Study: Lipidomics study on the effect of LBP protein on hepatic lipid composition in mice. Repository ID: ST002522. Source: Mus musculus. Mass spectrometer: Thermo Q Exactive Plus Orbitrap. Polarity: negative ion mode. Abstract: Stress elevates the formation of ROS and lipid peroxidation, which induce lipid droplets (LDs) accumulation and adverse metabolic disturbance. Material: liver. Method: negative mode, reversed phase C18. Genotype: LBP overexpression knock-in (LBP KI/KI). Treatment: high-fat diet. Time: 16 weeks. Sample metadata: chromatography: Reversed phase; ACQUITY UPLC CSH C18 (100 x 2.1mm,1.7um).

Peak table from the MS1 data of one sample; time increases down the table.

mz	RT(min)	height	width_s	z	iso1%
563.502	10.73	8.0e4	13	-	-
363.967	10.73	6.5e4	5	-	-
838.592	10.73	6.2e4	5	-	-
283.226	10.73	5.1e4	13	-	-
293.210	10.73	4.4e4	11	-	-
295.189	10.73	3.9e4	30	-	-
228.797	10.73	3.5e4	22	-	-
940.479	10.75	2.5e5	7	1	47
827.511	10.75	1.9e5	6	1	50
842.528	10.75	1.9e5	8	1	59
266.150	10.75	1.8e5	22	-	-
956.452	10.75	1.3e5	7	1	64
301.545	10.75	1.3e5	13	-	-
1008.468	10.75	1.1e5	6	-	-
377.083	10.75	9.8e4	8	-	-
840.502	10.75	9.8e4	6	-	-
924.503	10.75	9.7e4	8	-	-
892.429	10.75	9.1e4	6	-	-
663.429	10.75	7.8e4	13	-	-
886.574	10.75	7.7e4	7	-	-
469.018	10.75	7.4e4	11	-	-
221.153	10.75	7.2e4	15	-	-
208.063	10.75	6.2e4	12	-	-
929.468	10.75	5.7e4	7	-	-
460.328	10.75	5.0e4	12	-	-
492.359	10.75	4.2e4	11	-	-
203.091	10.75	4.1e4	43	-	-
281.210	10.75	3.8e4	11	-	-
1014.484	10.78	2.5e5	6	1	51
888.465	10.78	2.2e5	7	1	63
868.481	10.78	1.7e5	7	-	-
818.527	10.78	1.4e5	7	1	45
894.484	10.78	1.1e5	7	1	59
1277.802	10.78	1.1e5	7	1	70
1261.807	10.78	1.0e5	6	1	71
936.468	10.78	9.3e4	7	-	-
1076.454	10.78	8.4e4	6	-	-
1024.439	10.78	7.9e4	7	-	-
862.484	10.78	7.8e4	7	1	53
1082.470	10.78	6.8e4	7	-	-
1092.427	10.78	5.7e4	6	-	-
940.628	10.78	5.0e4	35	-	-
350.123	10.78	4.8e4	33	-	-
269.138	10.78	3.7e4	18	-	-
764.577	10.80	2.4e5	7	1	56
1486.891	10.80	2.0e5	4	-	-
574.494	10.80	1.5e5	6	-	-
262.767	10.80	4.0e4	10	-	-
214.949	10.82	4.9e4	14	-	-
826.556	10.82	4.8e4	29	-	-
850.553	10.82	3.6e4	11	-	-
1319.773	10.85	9.7e4	6	1	86
1235.794	10.87	2.0e5	7	1	67
304.912	10.87	1.5e5	102	-	-
333.936	10.87	4.8e4	28	-	-
872.558	10.87	4.5e4	26	-	-
729.509	10.87	3.9e4	6	-	-
966.562	10.87	3.5e4	11	-	-
530.863	10.89	1.7e5	29	-	-
442.891	10.89	1.4e5	29	-	-
1101.267	10.89	1.2e5	6	-	-
1099.267	10.89	1.1e5	6	1	94
650.865	10.89	1.1e5	26	-	-
223.027	10.89	7.9e4	6	-	-
604.869	10.89	7.4e4	26	-	-
239.058	10.89	7.3e4	6	-	-
512.876	10.89	5.9e4	23	-	-
644.847	10.89	5.3e4	23	-	-
634.821	10.89	5.3e4	25	-	-
401.923	10.89	4.1e4	26	-	-
386.857	10.89	4.0e4	28	-	-
618.847	10.89	3.8e4	23	-	-
510.878	10.92	1.2e5	26	-	-
578.866	10.92	8.4e4	26	-	-
576.860	10.92	8.4e4	26	-	-
556.878	10.92	7.3e4	25	-	-
316.885	10.92	5.2e4	95	-	-
488.890	10.92	5.0e4	25	-	-
692.852	10.92	4.4e4	25	-	-
458.877	10.92	4.3e4	23	-	-
384.872	10.92	3.8e4	28	-	-
780.551	10.94	2.8e5	7	1	50
588.895	10.94	2.3e5	26	-	-
306.917	10.94	2.0e5	28	-	-
840.608	10.94	1.9e5	7	1	48
582.878	10.94	1.8e5	28	-	-
598.850	10.94	1.3e5	29	-	-
865.577	10.94	1.2e5	7	1	34
656.882	10.94	1.1e5	26	-	-
322.902	10.94	1.0e5	29	-	-
536.881	10.94	8.7e4	26	-	-
666.837	10.94	8.5e4	28	-	-
848.538	10.94	7.0e4	6	-	-
844.543	10.94	6.9e4	13	1	44
572.850	10.94	6.6e4	25	-	-
592.833	10.94	6.4e4	26	-	-
724.869	10.94	5.6e4	23	-	-
624.865	10.94	5.6e4	26	-	-
498.913	10.94	5.4e4	25	-	-
376.901	10.94	4.8e4	26	-	-
752.556	10.96	1.5e5	6	-	-
718.852	10.96	6.7e4	26	-	-
939.625	10.96	6.4e4	36	-	-
472.831	10.96	6.3e4	28	-	-
385.936	10.96	5.2e4	26	-	-
498.846	10.96	5.0e4	25	-	-
734.825	10.96	5.0e4	14	-	-
472.914	10.96	4.2e4	11	-	-
708.825	10.96	4.2e4	25	-	-
886.551	10.96	4.2e4	8	-	-
424.909	10.96	3.7e4	26	-	-
462.875	10.99	2.2e5	29	-	-
928.525	10.99	2.0e5	7	-	-
996.512	10.99	1.3e5	6	1	38
320.884	10.99	1.2e5	246	-	-
203.058	10.99	1.1e5	393	-	-
468.894	10.99	9.4e4	29	-	-
980.577	10.99	6.1e4	6	-	-
420.904	10.99	5.2e4	26	-	-
356.919	10.99	4.6e4	28	-	-
430.859	10.99	3.6e4	25	-	-
912.590	11.01	1.3e5	7	-	-
456.858	11.01	1.1e5	29	-	-
388.871	11.01	8.6e4	30	-	-
1018.593	11.01	8.5e4	6	-	-
401.120	11.01	5.3e4	28	-	-
520.832	11.01	4.3e4	25	-	-
550.860	11.01	3.8e4	22	-	-
1040.498	11.03	1.7e5	6	1	40
950.606	11.03	1.7e5	7	1	58
826.509	11.03	1.4e5	6	-	-
898.509	11.03	1.1e5	6	-	-
966.497	11.03	1.0e5	6	-	-
974.606	11.03	9.1e4	6	1	76
1108.485	11.03	7.3e4	6	-	-
852.511	11.03	6.6e4	6	-	-
248.898	11.03	6.4e4	95	-	-
214.992	11.03	6.2e4	19	-	-
249.962	11.03	4.2e4	30	-	-
254.937	11.03	3.9e4	110	-	-
507.873	11.03	3.8e4	25	-	-
440.886	11.06	8.8e4	30	-	-
334.895	11.06	4.7e4	35	-	-
715.461	11.08	2.7e5	7	1	43
633.554	11.08	1.4e5	5	-	-
730.536	11.08	1.0e5	7	1	52
257.101	11.08	4.5e4	51	-	-
469.910	11.08	4.3e4	25	-	-
396.890	11.08	3.8e4	29	-	-
540.818	11.08	3.6e4	30	-	-
954.501	11.10	2.0e5	7	1	53
1456.881	11.10	1.8e5	7	1	75
948.484	11.10	6.9e4	5	-	-
566.834	11.10	5.4e4	12	-	-
398.852	11.10	4.5e4	26	-	-
252.776	11.10	4.5e4	12	-	-
511.849	11.10	3.8e4	25	-	-
472.333	11.10	3.6e4	12	-	-
312.874	11.10	3.5e4	21	-	-
848.539	11.12	2.0e5	7	1	40
1022.489	11.12	9.0e4	5	-	-
916.525	11.12	8.9e4	5	-	-
808.499	11.12	8.5e4	5	-	-
1159.712	11.12	7.8e4	10	1	56
876.486	11.12	6.3e4	5	-	-
844.544	11.12	5.8e4	7	-	-
756.550	11.12	4.7e4	5	-	-
515.893	11.12	3.8e4	22	-	-
211.881	11.15	2.0e5	18	-	-
436.875	11.15	9.3e4	28	-	-
380.712	11.15	8.1e4	26	-	-
588.688	11.15	7.6e4	5	-	-
640.837	11.15	6.5e4	23	-	-
816.608	11.15	5.9e4	5	-	-
443.862	11.15	5.8e4	25	-	-
586.686	11.15	4.2e4	8	-	-
672.856	11.15	4.0e4	22	-	-
724.803	11.15	3.5e4	22	-	-
374.904	11.17	1.3e5	29	-	-
444.888	11.17	6.4e4	25	-	-
566.900	11.17	4.5e4	22	-	-
728.808	11.17	3.8e4	10	-	-
384.859	11.19	1.1e5	30	-	-
537.486	11.19	9.2e4	11	-	-
214.949	11.19	5.2e4	18	-	-
375.875	11.19	4.9e4	26	-	-
660.821	11.19	4.7e4	26	-	-
482.873	11.19	3.8e4	28	-	-
942.562	11.21	2.6e5	7	1	54
1010.550	11.21	1.2e5	7	-	-
1078.536	11.21	6.6e4	5	-	-
864.545	11.21	5.3e4	5	-	-
232.913	11.21	4.0e4	25	-	-
379.919	11.21	3.9e4	28	-	-
1536.867	11.24	1.4e5	6	1	76
392.893	11.24	4.6e4	28	-	-
897.627	11.26	2.3e5	8	1	56
965.613	11.26	1.1e5	7	1	60
1207.711	11.28	2.5e5	10	1	69
702.540	11.28	1.5e5	7	1	51
870.618	11.28	9.1e4	6	-	-
1275.698	11.28	8.6e4	11	1	90
493.239	11.28	8.1e4	14	-	-
236.104	11.28	8.1e4	12	-	-
215.024	11.28	5.9e4	84	-	-
257.210	11.28	4.3e4	29	-	-
691.533	11.28	4.2e4	11	-	-
1104.552	11.31	2.8e5	8	1	54
939.598	11.31	2.7e5	7	1	46
752.556	11.31	2.2e5	6	1	57
230.954	11.31	1.6e5	58	-	-
914.510	11.31	1.3e5	8	1	41
946.581	11.31	1.2e5	7	-	-
301.541	11.31	1.2e5	11	-	-
1007.585	11.31	1.2e5	7	-	-
1114.508	11.31	1.1e5	8	1	42
772.583	11.31	9.4e4	5	-	-
344.133	11.31	9.3e4	11	-	-
793.595	11.31	9.0e4	6	-	-
225.148	11.31	8.9e4	8	-	-
1094.522	11.31	8.1e4	10	-	-
1052.540	11.31	7.6e4	5	1	84
861.582	11.31	7.4e4	5	-	-
1014.571	11.31	6.9e4	5	-	-
214.992	11.31	6.3e4	66	-	-
390.904	11.31	4.9e4	12	-	-
299.000	11.31	4.7e4	41	-	-
403.262	11.31	4.7e4	30	-	-
730.436	11.31	4.1e4	12	-	-
285.169	11.31	4.0e4	16	-	-
282.250	11.31	4.0e4	8	-	-
230.047	11.31	4.0e4	48	-	-
264.028	11.31	3.5e4	10	-	-
1030.548	11.33	2.4e5	8	1	60
208.151	11.33	2.3e5	7	-	-
978.533	11.33	2.0e5	7	1	50
1500.906	11.33	1.8e5	7	1	89
958.549	11.33	1.8e5	8	1	67
756.550	11.33	1.7e5	7	1	60
1046.519	11.33	1.6e5	8	1	67
849.593	11.33	1.5e5	7	1	49
1098.533	11.33	1.4e5	8	1	65
1172.538	11.33	1.3e5	8	1	52
916.564	11.33	1.3e5	8	1	86
208.401	11.33	1.2e5	7	-	-
884.567	11.33	1.2e5	8	-	-
1026.536	11.33	1.1e5	10	1	53
208.157	11.33	1.1e5	7	-	-
778.571	11.33	9.5e4	6	1	48
984.553	11.33	8.8e4	8	1	83
1166.518	11.33	8.6e4	8	-	-
506.332	11.33	7.0e4	11	-	-
1162.508	11.33	6.4e4	8	-	-
1182.494	11.33	6.2e4	11	1	98
316.034	11.33	6.0e4	48	-	-
214.952	11.33	5.8e4	25	-	-
1234.508	11.33	5.6e4	7	-	-
455.099	11.33	5.5e4	109	-	-
346.016	11.33	5.3e4	7	-	-
908.634	11.33	5.2e4	7	-	-
208.407	11.33	4.9e4	5	-	-
380.269	11.33	4.7e4	25	-	-
299.221	11.33	4.7e4	76	-	-
228.797	11.33	4.6e4	7	-	-
1042.516	11.33	4.5e4	5	-	-
492.359	11.33	4.2e4	8	-	-
658.396	11.33	4.1e4	14	-	-
284.193	11.33	3.9e4	65	-	-
231.003	11.33	3.9e4	98	-	-
200.906	11.33	3.8e4	6	-	-
201.939	11.33	3.6e4	66	-	-
247.981	11.33	3.6e4	18	-	-
378.274	11.33	3.6e4	10	-	-
862.552	11.35	2.4e5	7	1	56
306.935	11.35	1.4e5	58	-	-
301.546	11.35	1.2e5	8	-	-
886.553	11.35	9.0e4	11	1	43
361.161	11.35	8.2e4	12	-	-
974.530	11.35	7.6e4	7	1	52
269.174	11.35	7.3e4	26	-	-
280.936	11.35	6.9e4	124	-	-
289.884	11.35	5.9e4	40	-	-
257.937	11.35	4.6e4	8	-	-
303.143	11.35	4.3e4	48	-	-
229.936	11.35	3.6e4	15	-	-
271.005	11.35	3.6e4	10	-	-
950.606	11.37	2.0e5	7	1	55
930.539	11.37	1.1e5	7	-	-
1018.592	11.37	9.0e4	5	-	-
991.629	11.37	7.4e4	7	-	-
289.127	11.37	4.7e4	54	-	-
225.895	11.37	4.4e4	89	-	-
253.143	11.37	4.4e4	66	-	-
275.112	11.37	4.2e4	22	-	-
768.550	11.40	2.5e5	7	-	-
923.643	11.40	1.8e5	7	1	61
372.899	11.42	7.4e4	77	-	-
356.919	11.42	4.0e4	62	-	-
897.627	11.44	2.3e5	7	1	52
965.614	11.47	1.0e5	7	1	60
524.845	11.51	1.0e5	222	-	-
453.923	11.51	5.6e4	58	-	-
526.864	11.51	4.5e4	58	-	-
702.808	11.51	4.4e4	17	-	-
447.906	11.51	3.9e4	54	-	-
218.981	11.51	3.6e4	32	-	-
536.820	11.51	3.6e4	19	-	-
482.873	11.51	3.5e4	27	-	-
776.556	11.54	2.5e5	7	1	49
728.556	11.54	2.2e5	7	1	46
681.508	11.54	1.8e5	7	1	49
1211.745	11.54	1.3e5	10	1	83
718.536	11.56	2.2e5	7	1	43
994.594	11.56	1.6e5	7	1	48
262.878	11.56	9.5e4	59	-	-
1062.580	11.56	6.0e4	15	1	70
498.846	11.56	5.5e4	62	-	-
786.522	11.56	5.4e4	5	-	-
1233.724	11.56	4.8e4	8	-	-
848.589	11.56	4.0e4	12	-	-
238.868	11.56	3.9e4	120	-	-
470.869	11.56	3.7e4	63	-	-
627.529	11.58	1.2e5	5	1	44
494.614	11.58	4.2e4	23	-	-
707.524	11.60	1.6e5	7	1	39
939.625	11.60	4.9e4	54	1	74
540.818	11.60	4.0e4	62	-	-
226.964	11.63	1.4e5	288	-	-
752.556	11.63	6.6e4	12	-	-
240.869	11.63	4.7e4	98	-	-
370.884	11.63	4.4e4	58	-	-
1016.499	11.65	1.5e5	7	1	46
802.510	11.65	1.3e5	7	1	39
1084.485	11.65	9.4e4	6	-	-
820.582	11.65	6.8e4	7	-	-
890.480	11.65	6.6e4	6	-	-
498.912	11.65	6.5e4	61	-	-
938.485	11.65	6.3e4	7	-	-
1078.469	11.65	5.3e4	6	-	-
247.808	11.67	1.4e5	10	-	-
1173.284	11.67	1.2e5	5	1	104
588.688	11.67	1.2e5	16	-	-
223.026	11.67	9.5e4	7	-	-
874.508	11.67	6.6e4	6	-	-
586.686	11.67	5.4e4	22	-	-
829.526	11.67	4.3e4	5	-	-
587.687	11.67	4.3e4	16	-	-
862.554	11.70	2.4e5	8	1	61
930.542	11.70	1.5e5	5	1	48
826.637	11.70	7.1e4	5	-	-
576.861	11.70	6.8e4	62	-	-
998.528	11.70	6.4e4	5	-	-
662.571	11.70	5.3e4	7	-	-
652.541	11.70	3.5e4	5	-	-
718.460	11.72	2.0e5	7	1	40
636.554	11.72	1.5e5	5	1	38
745.480	11.72	1.1e5	14	1	42
744.476	11.72	1.1e5	7	-	-
626.525	11.72	7.0e4	5	-	-
215.064	11.72	5.1e4	33	-	-
653.544	11.72	5.1e4	5	-	-
571.866	11.72	4.0e4	59	-	-
885.545	11.74	1.8e5	5	-	-
830.588	11.74	1.6e5	5	-	-
802.556	11.74	1.6e5	4	-	-
882.529	11.74	1.5e5	8	1	59
790.593	11.74	1.4e5	5	1	59
778.572	11.74	8.8e4	8	-	-
906.630	11.76	9.1e4	5	-	-
805.639	11.76	4.6e4	5	-	-
314.930	11.76	4.1e4	60	-	-
1550.884	11.79	2.3e5	7	1	85
1618.871	11.79	1.1e5	7	1	77
288.934	11.81	8.0e4	195	-	-
232.913	11.81	4.3e4	58	-	-
884.635	11.83	1.8e5	8	-	-
911.643	11.83	1.1e5	8	1	52
875.682	11.83	9.3e4	5	-	-
952.622	11.83	5.0e4	5	-	-
1047.617	11.83	3.8e4	5	-	-
364.875	11.83	3.7e4	58	-	-
469.107	11.83	3.6e4	59	-	-
614.830	11.83	3.5e4	36	-	-
849.666	11.88	1.1e5	7	1	66
1279.819	11.88	9.8e4	5	1	73
846.618	11.88	7.8e4	7	1	48
506.858	11.88	3.9e4	41	-	-
468.832	11.88	3.6e4	54	-	-
802.572	11.90	1.8e5	7	1	47
953.616	11.90	1.8e5	7	1	51
846.559	11.90	1.4e5	7	-	-
1263.824	11.90	1.2e5	6	1	57
838.554	11.90	1.1e5	7	1	48
1021.602	11.90	7.8e4	8	1	70
1089.590	11.90	5.5e4	7	-	-
293.210	11.90	3.5e4	52	-	-
914.547	11.92	6.0e4	7	-	-
511.850	11.92	4.4e4	37	-	-
368.905	11.92	3.5e4	59	-	-
792.609	11.95	7.0e4	6	-	-
